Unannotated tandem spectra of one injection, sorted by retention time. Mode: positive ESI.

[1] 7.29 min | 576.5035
m=576.501 h=100 | m=219.173 h=54 | m=298.308 h=38 | m=574.481 h=15 | m=299.315 h=7 | m=316.323 h=7 | m=488.762 h=6 | m=184.069 h=6
m=404.257 h=6 | m=520.436 h=5 | m=341.000 h=5 | m=412.251 h=5 | m=418.128 h=5 | m=220.185 h=5 | m=376.055 h=5 | m=520.394 h=5
m=204.089 h=5 | m=503.136 h=5 | m=533.063 h=5 | m=149.005 h=4 | m=343.192 h=4 | m=234.902 h=4 | m=297.071 h=4 | m=460.302 h=4
m=331.938 h=4 | m=139.982 h=4 | m=311.973 h=4 | m=355.875 h=4 | m=504.356 h=4 | m=219.146 h=4 | m=259.165 h=4 | m=300.320 h=4
m=322.923 h=4 | m=367.190 h=4 | m=422.349 h=4 | m=528.858 h=4

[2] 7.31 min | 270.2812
m=270.282 h=100 | m=85.102 h=11 | m=95.078 h=6 | m=193.985 h=5 | m=137.043 h=4 | m=252.069 h=4 | m=228.243 h=4 | m=214.158 h=3
m=228.998 h=3 | m=149.133 h=3 | m=232.016 h=3 | m=231.122 h=3 | m=231.085 h=3 | m=189.009 h=3 | m=127.139 h=2

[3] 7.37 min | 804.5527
m=184.074 h=100 | m=804.550 h=75 | m=745.474 h=21 | m=621.483 h=19 | m=146.981 h=18 | m=185.078 h=14 | m=599.504 h=13 | m=331.218 h=11
m=746.486 h=10 | m=623.502 h=10 | m=622.489 h=8 | m=86.097 h=7 | m=747.493 h=5 | m=264.272 h=4 | m=124.999 h=4 | m=710.591 h=3
m=282.293 h=3 | m=313.208 h=3 | m=600.519 h=3 | m=801.409 h=3 | m=313.271 h=2 | m=147.003 h=2 | m=489.231 h=2 | m=367.189 h=2
m=252.269 h=2 | m=644.735 h=2 | m=800.923 h=2 | m=491.249 h=2 | m=601.511 h=2 | m=782.563 h=2 | m=728.606 h=2 | m=371.233 h=2
m=201.164 h=2 | m=548.329 h=2 | m=624.508 h=2 | m=361.010 h=2

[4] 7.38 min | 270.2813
m=270.279 h=100 | m=85.103 h=11 | m=137.067 h=9 | m=110.057 h=9 | m=138.136 h=9 | m=214.160 h=8 | m=136.007 h=6

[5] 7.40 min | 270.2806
m=270.277 h=100 | m=172.004 h=10 | m=246.914 h=10 | m=170.098 h=8 | m=137.042 h=8 | m=147.034 h=7 | m=243.194 h=7 | m=251.976 h=7
m=155.143 h=6 | m=195.101 h=6 | m=212.087 h=5 | m=182.117 h=5 | m=229.242 h=5 | m=242.192 h=5

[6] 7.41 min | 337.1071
m=331.218 h=100 | m=337.105 h=100 | m=303.242 h=84 | m=294.229 h=47 | m=313.211 h=33 | m=332.217 h=28 | m=312.247 h=19 | m=314.210 h=17
m=86.111 h=15 | m=335.224 h=15 | m=285.225 h=12 | m=299.092 h=12 | m=303.736 h=11 | m=319.295 h=11 | m=83.086 h=11 | m=332.102 h=11
m=309.852 h=10 | m=332.262 h=10 | m=205.181 h=10 | m=210.009 h=10 | m=268.860 h=10 | m=312.749 h=10 | m=295.190 h=9 | m=133.098 h=8
m=294.201 h=8 | m=145.030 h=8 | m=310.855 h=8 | m=317.209 h=8 | m=297.173 h=7 | m=175.032 h=7 | m=211.077 h=7 | m=293.158 h=7
m=306.803 h=7 | m=305.327 h=6 | m=331.889 h=6 | m=291.887 h=6

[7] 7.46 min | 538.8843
m=410.764 h=100 | m=478.328 h=54 | m=343.193 h=46 | m=411.267 h=41 | m=361.207 h=30 | m=408.257 h=21 | m=411.764 h=19 | m=367.206 h=14
m=498.505 h=14 | m=526.325 h=14 | m=479.338 h=13 | m=90.978 h=12 | m=419.250 h=12 | m=521.197 h=11 | m=371.843 h=10 | m=411.218 h=10
m=167.015 h=10 | m=427.139 h=10 | m=184.079 h=10 | m=284.242 h=10 | m=536.411 h=10 | m=270.925 h=9 | m=280.122 h=9 | m=282.281 h=9
m=348.650 h=9 | m=365.205 h=9 | m=310.976 h=8 | m=87.034 h=8 | m=128.947 h=8 | m=164.011 h=8 | m=220.925 h=8 | m=331.122 h=8
m=461.241 h=8 | m=467.136 h=8 | m=242.286 h=8 | m=279.907 h=8

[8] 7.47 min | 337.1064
m=337.107 h=100 | m=331.221 h=19 | m=303.239 h=17 | m=292.836 h=10 | m=315.858 h=9 | m=283.051 h=9 | m=289.961 h=9 | m=242.881 h=8
m=314.211 h=8 | m=167.020 h=8 | m=317.196 h=8 | m=215.944 h=7 | m=258.274 h=7 | m=313.835 h=7 | m=335.254 h=7 | m=295.059 h=7
m=325.013 h=7 | m=335.217 h=7 | m=153.052 h=6 | m=215.013 h=6 | m=220.847 h=6 | m=295.353 h=6 | m=295.197 h=6 | m=313.209 h=6
m=314.949 h=5 | m=281.128 h=4

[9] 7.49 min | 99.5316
m=97.009 h=100 | m=88.010 h=45 | m=97.027 h=36 | m=88.065 h=9

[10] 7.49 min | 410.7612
m=343.196 h=100 | m=410.764 h=72 | m=361.203 h=49 | m=344.192 h=26 | m=163.021 h=21 | m=125.003 h=19 | m=86.096 h=13 | m=331.222 h=12
m=184.086 h=12 | m=384.783 h=11 | m=266.185 h=10 | m=325.975 h=10 | m=362.219 h=9 | m=408.284 h=9 | m=185.024 h=9 | m=188.994 h=8
m=332.214 h=8 | m=173.921 h=8 | m=228.072 h=8 | m=190.020 h=7 | m=389.241 h=7 | m=204.051 h=7 | m=259.102 h=7 | m=178.036 h=7
m=408.359 h=7 | m=125.074 h=7 | m=322.288 h=7 | m=391.392 h=7 | m=396.308 h=7 | m=408.762 h=7 | m=202.005 h=6 | m=249.220 h=6
m=356.916 h=6 | m=364.863 h=6 | m=169.017 h=6 | m=229.075 h=6

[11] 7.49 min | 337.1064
m=337.104 h=100 | m=225.034 h=15 | m=95.086 h=15 | m=204.901 h=14 | m=335.206 h=14 | m=312.882 h=11 | m=335.303 h=11 | m=316.074 h=9
m=315.054 h=9 | m=312.941 h=8 | m=295.133 h=8 | m=332.211 h=8 | m=318.315 h=7 | m=296.326 h=7 | m=328.847 h=7 | m=333.215 h=7
m=310.833 h=6 | m=331.204 h=6 | m=309.897 h=5

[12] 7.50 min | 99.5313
m=97.009 h=100 | m=98.010 h=34 | m=88.003 h=28 | m=97.028 h=17 | m=97.137 h=16

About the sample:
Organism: Mus musculus
Acquired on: maXis
Study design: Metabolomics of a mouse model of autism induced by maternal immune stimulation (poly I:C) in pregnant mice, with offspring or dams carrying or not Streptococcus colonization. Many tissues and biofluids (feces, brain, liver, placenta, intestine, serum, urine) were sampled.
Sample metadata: treatment: saline, no Streptococcus; material: brain
Project: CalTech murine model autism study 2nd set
